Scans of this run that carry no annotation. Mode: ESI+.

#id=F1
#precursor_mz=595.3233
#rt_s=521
152.994;19
180.988;81
198.998;26
234.998;34
244.984;24
262.993;100
291.061;10
313.276;11
319.058;16
449.189;10

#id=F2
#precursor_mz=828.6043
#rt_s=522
133.084;11
177.111;4
309.278;100
310.282;27
353.298;5
811.568;6
825.423;4
828.600;10

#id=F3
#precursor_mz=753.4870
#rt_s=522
133.098;5
184.071;11
185.076;6
323.079;5
337.099;9
401.281;5
435.208;5
541.315;7
751.511;5
753.489;100

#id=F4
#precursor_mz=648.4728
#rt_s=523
281.134;6
337.102;100
338.107;7
648.472;43

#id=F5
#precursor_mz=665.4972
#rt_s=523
117.090;29
149.062;16
175.131;41
233.176;42
291.215;20
325.201;26
365.135;100
389.247;16
465.342;16
663.441;34

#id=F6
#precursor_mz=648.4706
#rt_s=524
281.135;7
337.103;100
338.110;12
648.473;19

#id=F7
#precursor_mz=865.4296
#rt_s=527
551.316;100
552.317;30
553.322;10
863.528;7

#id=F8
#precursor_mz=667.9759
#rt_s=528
117.090;54
157.122;32
175.133;92
186.121;34
233.174;100
291.219;32
365.136;81
366.143;34
665.438;84
666.438;46

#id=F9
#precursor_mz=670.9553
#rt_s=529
117.091;30
175.132;17
233.169;23
326.202;19
365.130;27
366.147;18
389.252;22
447.294;29
563.374;30
670.958;100

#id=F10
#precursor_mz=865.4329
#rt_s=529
337.102;5
521.354;4
523.366;4
551.318;100
552.316;17
553.326;5
863.521;22

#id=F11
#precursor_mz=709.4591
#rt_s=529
184.071;26
295.222;10
337.101;15
357.260;11
365.133;94
366.137;47
401.281;14
706.476;8
707.368;8
709.464;100

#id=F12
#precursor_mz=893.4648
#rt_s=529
151.112;8
155.182;7
291.186;8
551.318;100
551.408;9
552.325;23
553.338;8
877.603;16
890.577;7
891.548;7

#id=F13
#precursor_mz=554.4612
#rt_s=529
89.060;17
133.084;26
299.059;16
355.062;16
449.244;15
450.257;17
451.265;15
477.239;15
551.315;100
552.319;61

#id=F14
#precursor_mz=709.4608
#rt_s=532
184.071;10
323.083;7
357.262;10
365.133;98
366.137;24
393.193;6
401.295;8
437.222;5
706.385;7
709.462;100

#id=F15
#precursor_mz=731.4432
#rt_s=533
184.073;25
193.087;3
337.106;8
365.141;4
366.139;4
418.233;3
687.430;4
729.385;4
729.446;16
731.444;100

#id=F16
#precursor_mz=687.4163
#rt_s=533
89.063;3
139.110;4
325.205;3
337.104;5
389.167;3
391.255;4
481.274;3
685.421;10
685.474;9
687.413;100

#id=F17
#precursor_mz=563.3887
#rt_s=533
165.087;26
207.096;38
207.135;100
208.136;8
251.126;33
252.131;8
267.154;24
309.276;14
335.216;10
561.389;8

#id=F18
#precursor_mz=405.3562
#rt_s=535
109.108;13
118.989;32
133.082;10
136.999;100
151.148;9
157.087;10
164.995;88
230.140;9
283.263;19
284.268;14

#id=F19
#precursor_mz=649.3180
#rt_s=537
267.016;4
285.021;5
309.275;14
313.023;4
337.102;100
338.104;18
649.313;22

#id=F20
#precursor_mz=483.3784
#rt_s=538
101.055;2
135.115;2
173.073;2
287.204;3
361.272;2
384.341;2
438.171;2
463.321;3
481.349;48
483.376;100

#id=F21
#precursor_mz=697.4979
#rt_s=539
117.091;92
157.123;49
175.131;100
186.123;52
215.144;43
233.173;95
291.217;50
389.250;58
423.129;70
479.196;38

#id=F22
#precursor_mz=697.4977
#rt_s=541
117.091;61
157.121;33
175.133;64
186.121;35
233.175;100
291.214;36
389.246;29
423.123;23
447.291;31
563.374;38

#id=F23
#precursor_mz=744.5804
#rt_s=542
89.056;15
177.110;42
184.074;100
221.141;23
355.026;16
439.335;13
601.513;24
727.543;19
742.461;13
744.588;26

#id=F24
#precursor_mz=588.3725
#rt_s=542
190.995;14
209.007;48
227.017;5
237.002;100
238.006;9
255.013;90
256.013;5
311.077;16
585.431;5

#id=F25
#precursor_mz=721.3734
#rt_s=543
137.098;8
184.074;10
205.044;6
365.128;9
366.127;6
621.324;7
665.313;13
718.456;7
719.396;9
721.376;100

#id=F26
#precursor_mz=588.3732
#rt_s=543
165.019;7
190.997;17
209.008;55
237.002;100
238.005;5
255.012;56
256.018;7
311.075;10

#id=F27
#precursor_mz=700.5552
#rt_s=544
117.091;45
133.087;58
175.131;35
184.071;100
349.052;46
351.069;83
367.067;55
369.080;80
425.145;52
447.289;37

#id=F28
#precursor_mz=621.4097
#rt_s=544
239.018;15
313.233;20
323.151;18
337.100;76
338.106;12
393.189;17
551.319;9
567.279;24
619.406;11
621.412;100

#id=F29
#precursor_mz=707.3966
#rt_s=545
184.072;49
185.072;10
337.102;28
365.135;95
366.138;35
651.328;10
705.379;77
705.454;16
705.511;26
707.393;100

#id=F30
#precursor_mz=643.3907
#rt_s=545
193.011;9
267.013;27
285.023;10
292.996;14
295.002;11
325.198;14
337.102;32
365.131;8
641.464;14
643.390;100

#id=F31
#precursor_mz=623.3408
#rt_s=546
313.229;23
338.106;19
340.298;12
357.260;15
393.208;11
549.262;12
567.278;23
621.321;11
621.411;100
623.334;86

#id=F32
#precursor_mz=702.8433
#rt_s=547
175.137;20
184.073;100
351.070;22
365.135;29
367.065;23
369.079;22
423.122;40
425.141;35
687.477;39
699.472;25

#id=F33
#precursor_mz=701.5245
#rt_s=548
175.135;15
184.072;100
233.174;14
367.064;18
369.082;21
447.292;20
563.375;15
698.470;26
698.962;23
699.457;45

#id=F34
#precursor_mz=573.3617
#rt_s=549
139.041;12
183.026;18
211.023;16
212.029;7
239.015;13
257.029;100
258.025;15
313.093;8
337.103;15
571.345;7

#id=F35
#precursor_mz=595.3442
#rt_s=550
257.028;3
259.033;2
465.210;4
466.213;2
483.219;2
493.270;2
521.278;2
539.280;15
540.286;4
595.343;100

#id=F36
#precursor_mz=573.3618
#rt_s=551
165.016;8
171.028;12
183.029;11
184.032;6
211.024;28
239.017;20
243.015;5
257.029;100
258.033;8
337.102;7

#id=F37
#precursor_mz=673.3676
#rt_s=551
251.126;3
293.020;4
311.031;3
407.200;42
408.224;3
499.240;5
543.231;9
617.309;10
618.314;5
673.367;100

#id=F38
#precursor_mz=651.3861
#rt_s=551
207.004;12
232.984;12
250.998;17
278.990;100
279.991;10
296.998;23
335.049;22
337.104;93
338.105;15
353.062;12

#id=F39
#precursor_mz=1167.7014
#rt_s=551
356.229;5
514.267;5
593.332;11
595.345;100
596.350;37
609.319;7
838.414;4

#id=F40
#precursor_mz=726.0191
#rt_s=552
117.090;100
157.123;55
175.133;95
186.124;32
215.146;34
233.175;92
244.171;34
291.215;76
505.331;48
723.475;59

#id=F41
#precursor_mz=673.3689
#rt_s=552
117.090;4
251.128;4
279.122;12
407.203;45
408.209;7
499.242;4
543.239;4
617.306;7
671.457;4
673.369;100

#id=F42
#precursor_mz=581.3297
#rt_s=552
105.049;11
183.215;13
239.026;15
268.129;11
275.055;12
306.195;10
407.200;20
479.263;11
579.351;9
581.327;100

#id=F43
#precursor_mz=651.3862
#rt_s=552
207.003;24
250.997;13
260.975;12
278.990;81
279.991;9
296.997;21
335.052;26
337.104;100
338.107;23
649.424;9

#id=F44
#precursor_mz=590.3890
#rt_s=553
209.008;75
210.011;10
227.019;13
237.004;40
239.018;21
255.012;57
257.027;100
258.029;11
463.184;10
537.258;25

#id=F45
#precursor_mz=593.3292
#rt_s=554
183.029;13
257.030;79
258.030;20
313.276;14
463.190;21
537.270;34
538.267;14
539.283;15
591.391;14
593.328;100

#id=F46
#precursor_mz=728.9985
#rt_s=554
117.091;29
157.125;23
175.132;26
186.122;35
215.143;26
233.173;25
389.248;42
447.291;24
726.476;28
728.997;100

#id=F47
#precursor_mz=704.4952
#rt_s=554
117.090;28
157.119;21
184.072;100
233.173;23
365.135;34
540.464;64
541.464;36
542.448;54
701.434;27
702.528;29

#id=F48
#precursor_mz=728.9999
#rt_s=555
117.090;18
175.133;25
215.141;19
233.175;26
389.248;34
505.332;22
563.374;21
726.473;17
726.515;18
728.996;100

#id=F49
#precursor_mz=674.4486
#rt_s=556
205.082;22
277.067;75
295.081;35
305.065;78
323.074;100
333.136;29
351.146;18
379.137;57
407.205;42
435.198;63

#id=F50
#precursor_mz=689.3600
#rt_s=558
215.020;14
253.073;8
423.196;12
479.256;46
480.263;10
497.268;22
633.301;28
687.421;25
687.498;27
689.359;100

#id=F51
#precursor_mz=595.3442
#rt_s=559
149.059;3
199.132;2
259.033;3
309.276;3
465.211;3
539.279;14
540.290;2
593.320;2
593.503;3
595.344;100

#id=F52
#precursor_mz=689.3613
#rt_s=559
187.024;9
197.010;18
271.078;16
423.197;10
479.258;51
497.267;31
633.305;10
687.411;10
687.475;24
689.361;100

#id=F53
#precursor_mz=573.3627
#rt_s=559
165.018;14
167.030;9
183.028;14
211.025;22
239.020;30
257.027;100
259.026;11
337.100;10
570.431;6
571.410;7

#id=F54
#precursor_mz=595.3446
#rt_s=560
164.920;3
257.027;3
258.032;2
309.277;5
465.205;8
483.214;3
539.283;20
540.292;4
593.404;4
595.344;100

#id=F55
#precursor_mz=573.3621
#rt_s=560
155.068;9
165.019;16
211.026;10
239.017;22
257.028;100
258.034;21
326.822;9
365.127;10
451.345;9
570.443;12

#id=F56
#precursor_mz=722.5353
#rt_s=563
97.065;45
115.078;62
117.092;100
175.131;42
233.176;50
331.214;33
583.501;39
585.408;84
621.317;42
719.470;30

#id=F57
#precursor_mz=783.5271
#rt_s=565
117.090;5
133.088;9
177.167;8
184.073;100
185.075;7
780.562;12
781.409;6
781.445;6
781.481;6
781.555;11

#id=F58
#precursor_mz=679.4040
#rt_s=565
109.104;7
189.162;8
337.105;19
365.138;38
366.141;15
381.256;6
577.336;8
623.340;10
677.392;29
679.398;100

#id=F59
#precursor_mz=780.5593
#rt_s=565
175.131;7
184.073;100
215.138;12
217.131;9
310.275;9
371.245;9
502.322;9
778.401;9
778.547;15
780.555;28

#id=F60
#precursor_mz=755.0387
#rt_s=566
117.091;48
157.120;23
175.133;66
233.175;100
291.219;39
407.298;34
447.295;23
505.333;25
679.451;26
752.561;27

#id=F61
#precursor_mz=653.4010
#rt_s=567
311.292;100
312.303;10
337.106;29
338.109;20
371.216;6
406.362;6
485.341;7
585.410;27
586.405;19
651.538;11

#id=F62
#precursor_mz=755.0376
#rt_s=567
115.076;38
117.090;68
157.122;32
175.133;100
186.124;47
215.145;56
233.175;62
291.214;58
447.287;46
563.373;34

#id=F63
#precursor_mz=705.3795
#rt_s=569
184.072;19
322.063;5
361.162;19
365.134;7
447.196;9
476.234;12
563.364;5
649.325;5
703.534;10
705.380;100

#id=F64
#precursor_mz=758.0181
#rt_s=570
157.121;23
175.132;25
184.072;56
186.123;38
233.174;23
389.249;30
447.290;32
505.331;30
755.552;22
758.022;100

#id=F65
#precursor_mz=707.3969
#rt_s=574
184.073;3
295.007;3
365.131;6
505.275;2
577.264;5
595.271;3
651.334;12
652.336;4
705.378;3
707.397;100

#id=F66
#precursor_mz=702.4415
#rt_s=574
223.022;16
249.003;16
267.014;14
276.996;12
295.008;100
296.012;9
313.018;74
369.079;27
425.146;11
702.451;11

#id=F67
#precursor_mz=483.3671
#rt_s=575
149.057;6
165.078;6
195.097;7
205.084;11
209.114;6
337.275;7
393.343;6
427.360;6
481.376;26
483.367;100

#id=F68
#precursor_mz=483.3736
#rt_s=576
109.101;6
121.112;7
140.070;6
156.098;6
173.135;6
185.087;6
311.184;6
480.363;7
481.368;17
483.375;100

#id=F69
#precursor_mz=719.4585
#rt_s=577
184.072;45
265.002;35
311.071;37
333.035;100
339.068;46
367.138;41
423.199;54
531.366;44
575.507;32
716.506;35

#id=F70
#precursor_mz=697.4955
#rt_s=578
227.125;8
231.156;4
233.174;5
679.471;5
695.396;100
697.499;5

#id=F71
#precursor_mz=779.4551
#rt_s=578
117.093;43
175.129;18
184.073;100
185.075;18
337.102;19
441.369;16
465.362;15
776.468;13
777.450;21
779.453;83

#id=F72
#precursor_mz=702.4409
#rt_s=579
184.074;15
223.023;18
249.002;28
267.013;38
295.008;100
297.025;23
313.018;87
315.031;23
369.081;24
425.145;17

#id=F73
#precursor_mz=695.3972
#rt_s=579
117.090;7
125.097;7
175.131;10
593.335;9
621.315;8
692.473;8
693.374;11
693.405;14
693.455;11
695.396;100

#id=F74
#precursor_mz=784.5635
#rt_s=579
118.094;22
175.132;40
184.073;100
186.124;25
233.173;49
291.216;37
781.566;25
782.496;35
782.569;49
784.559;47

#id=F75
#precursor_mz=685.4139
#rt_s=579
179.032;24
223.024;29
249.000;37
251.020;26
267.014;24
295.006;83
296.013;21
297.022;100
313.018;43
315.035;61

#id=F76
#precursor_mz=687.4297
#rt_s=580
225.039;15
227.128;10
249.007;12
251.019;15
295.010;23
297.025;100
298.031;16
301.016;15
315.032;75
371.098;18

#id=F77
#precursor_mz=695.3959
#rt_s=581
227.126;4
507.360;8
519.250;4
566.258;5
593.336;10
621.326;12
639.336;5
693.413;4
693.451;6
695.396;100

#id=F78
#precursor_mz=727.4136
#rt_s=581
313.024;21
667.325;20
668.349;20
672.363;14
723.384;33
724.396;75
724.469;15
724.525;14
725.396;54
727.415;100

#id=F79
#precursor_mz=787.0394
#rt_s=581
117.090;31
175.131;25
184.072;36
233.173;32
244.167;40
389.251;21
390.253;26
447.291;21
784.571;29
787.037;100

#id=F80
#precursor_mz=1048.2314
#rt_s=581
233.172;16
505.350;13
707.398;25
708.403;13
709.412;100
710.422;26
1045.257;31
1045.754;38
1046.248;30
1048.228;47

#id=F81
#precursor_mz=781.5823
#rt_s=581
117.091;65
175.134;100
184.071;45
186.127;33
233.173;94
291.218;43
389.254;35
407.299;34
505.334;40
779.449;44

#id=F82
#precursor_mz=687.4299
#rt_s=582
223.022;8
225.039;23
251.015;10
269.032;10
297.023;100
298.029;9
301.019;6
315.033;62
316.038;7
371.097;20

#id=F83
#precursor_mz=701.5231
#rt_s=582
295.009;18
297.025;43
315.033;100
369.079;25
371.094;58
425.142;19
427.158;66
483.223;36
611.344;21
613.355;24

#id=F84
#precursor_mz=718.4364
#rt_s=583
239.091;22
267.083;17
293.065;17
295.154;31
323.147;50
367.142;29
397.223;24
423.202;100
424.202;31
497.274;25

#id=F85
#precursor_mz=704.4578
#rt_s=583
225.040;14
267.015;13
295.008;25
297.024;100
298.027;15
313.016;19
315.032;77
316.038;14
371.096;17
651.333;15

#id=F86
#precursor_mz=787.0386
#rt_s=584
117.092;27
175.134;28
186.123;34
233.173;32
244.164;24
393.298;36
447.293;30
505.332;34
784.565;30
787.039;100

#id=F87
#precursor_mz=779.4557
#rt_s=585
115.074;29
117.091;50
157.121;26
175.132;44
184.072;22
233.172;33
291.218;28
349.254;16
425.305;14
779.451;100

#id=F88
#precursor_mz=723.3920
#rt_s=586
149.060;2
337.101;6
397.377;3
593.254;3
611.272;6
667.327;18
668.330;7
721.404;5
721.512;3
723.391;100

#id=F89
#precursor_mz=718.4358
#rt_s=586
239.090;30
267.088;15
295.154;23
323.148;36
349.128;14
367.137;26
397.220;14
423.197;100
424.200;18
497.270;43

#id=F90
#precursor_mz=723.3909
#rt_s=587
337.101;3
423.200;2
521.267;3
611.258;5
612.275;2
667.323;17
668.336;8
721.404;3
721.513;2
723.390;100

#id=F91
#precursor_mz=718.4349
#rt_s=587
239.088;29
295.151;22
311.002;14
311.075;14
323.149;42
367.136;36
397.221;15
423.199;100
424.203;21
497.272;21

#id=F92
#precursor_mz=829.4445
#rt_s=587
151.038;9
159.112;9
171.135;11
332.994;10
365.126;10
825.610;15
826.591;15
827.577;13
827.627;16
829.446;100

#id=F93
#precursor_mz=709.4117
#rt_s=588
184.075;4
297.024;5
365.136;16
366.137;6
653.344;9
654.359;4
706.474;5
707.401;8
707.463;7
709.413;100

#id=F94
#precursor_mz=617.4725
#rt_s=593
95.088;16
167.116;10
193.084;11
289.179;12
305.171;10
311.289;11
335.223;13
615.412;25
615.466;22
617.469;100

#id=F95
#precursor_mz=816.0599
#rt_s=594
175.132;72
184.074;29
186.124;33
447.300;26
679.453;37
813.085;35
813.581;44
813.636;57
814.090;28
816.056;100

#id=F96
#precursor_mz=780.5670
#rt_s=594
115.075;34
117.090;42
157.123;38
175.136;83
184.070;50
233.175;100
291.215;43
337.103;31
778.442;35
780.559;69

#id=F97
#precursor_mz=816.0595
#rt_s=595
117.091;32
175.130;26
186.122;26
233.175;27
389.252;26
409.073;26
447.290;29
505.329;29
813.573;40
816.061;100

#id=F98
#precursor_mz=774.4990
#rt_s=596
321.062;31
337.103;27
349.053;49
367.065;100
423.131;50
451.193;56
771.507;51
772.018;56
772.522;35
772.583;33

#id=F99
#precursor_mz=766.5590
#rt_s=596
175.130;18
203.129;18
233.173;30
261.171;19
283.264;60
365.134;100
763.457;65
764.470;41
764.592;29
764.666;26

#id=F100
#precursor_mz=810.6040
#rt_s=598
117.091;52
175.133;100
186.123;51
215.144;36
233.175;94
273.187;39
291.218;54
505.334;33
808.687;33
810.602;43

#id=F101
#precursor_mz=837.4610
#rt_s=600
309.278;30
491.371;13
691.451;10
735.393;29
833.637;11
834.647;15
834.692;16
835.538;19
835.581;11
837.460;100

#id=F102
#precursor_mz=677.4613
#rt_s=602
211.094;6
284.260;9
337.103;54
338.109;10
365.136;100
365.226;6
366.135;19
421.218;6
537.489;6
677.456;28

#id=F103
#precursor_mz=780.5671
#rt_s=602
115.074;61
117.092;100
175.131;57
184.073;85
233.174;45
244.164;46
291.214;55
337.103;48
485.349;52
541.401;44

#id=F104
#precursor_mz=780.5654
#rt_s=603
117.090;46
184.074;64
233.177;29
337.105;100
365.139;40
465.369;36
505.334;28
777.574;33
778.615;29
780.571;29

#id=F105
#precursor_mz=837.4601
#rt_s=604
309.279;81
310.283;19
312.294;10
337.112;8
834.480;8
834.698;13
835.485;27
835.595;11
835.716;12
837.460;100

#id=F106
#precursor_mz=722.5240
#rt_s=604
117.091;86
157.122;82
175.133;75
283.261;89
361.272;88
505.333;100
533.386;68
563.378;66
719.547;66
720.630;69

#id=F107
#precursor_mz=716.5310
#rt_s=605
189.111;23
227.127;50
262.251;100
263.255;18
397.219;46
415.233;26
511.388;28
516.469;23
517.483;17
534.490;17

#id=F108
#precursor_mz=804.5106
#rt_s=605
175.134;18
269.031;22
283.262;49
341.012;100
342.016;21
359.021;54
397.074;37
415.085;43
471.150;52
527.207;27

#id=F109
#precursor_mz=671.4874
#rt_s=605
135.084;11
163.111;10
211.122;10
309.271;13
335.217;16
366.137;13
668.516;12
669.433;14
669.496;18
671.485;100

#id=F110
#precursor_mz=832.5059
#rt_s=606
279.088;15
309.276;87
335.147;23
435.199;25
481.202;27
537.263;100
538.270;24
639.336;66
640.340;39
829.634;18

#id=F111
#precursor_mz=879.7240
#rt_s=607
309.277;78
310.279;13
451.351;100
452.362;27
453.351;10
469.366;42
470.367;18
808.589;10
877.584;11
879.732;12

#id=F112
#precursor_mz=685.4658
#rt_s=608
195.099;13
261.228;12
295.225;14
315.190;14
339.324;10
492.374;12
513.349;12
589.427;14
683.502;12
685.462;100

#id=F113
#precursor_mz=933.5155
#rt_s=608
124.083;8
365.137;10
432.686;8
465.068;8
521.131;11
605.253;10
726.628;8
930.726;11
931.513;9
933.515;100

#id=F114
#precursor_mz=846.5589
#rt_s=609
175.134;10
355.028;100
356.026;17
411.088;42
429.097;10
467.156;15
485.163;24
541.222;26
843.586;8
844.585;56

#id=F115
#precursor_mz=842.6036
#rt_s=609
175.129;40
233.176;52
447.295;29
505.333;33
838.461;83
839.469;100
839.602;26
840.463;44
840.571;29
840.650;34

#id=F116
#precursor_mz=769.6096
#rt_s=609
243.208;16
260.235;25
284.262;13
570.518;19
588.544;20
766.479;13
766.601;13
766.849;14
767.445;16
769.614;100

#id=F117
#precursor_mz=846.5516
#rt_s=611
186.120;8
355.028;19
389.249;6
411.098;9
447.295;9
563.371;7
737.500;10
843.607;8
844.065;6
844.581;100

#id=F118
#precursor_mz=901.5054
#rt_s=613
283.260;5
284.264;6
309.285;3
509.127;3
897.741;4
898.680;4
899.643;4
899.697;5
899.748;6
901.502;100

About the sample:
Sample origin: Homo sapiens
Instrument: maXis
Study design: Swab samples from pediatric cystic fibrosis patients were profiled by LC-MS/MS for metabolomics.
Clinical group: pediatric cystic fibrosis
Method: maXis LC-MS/MS
Dataset: Pediatric CF samples
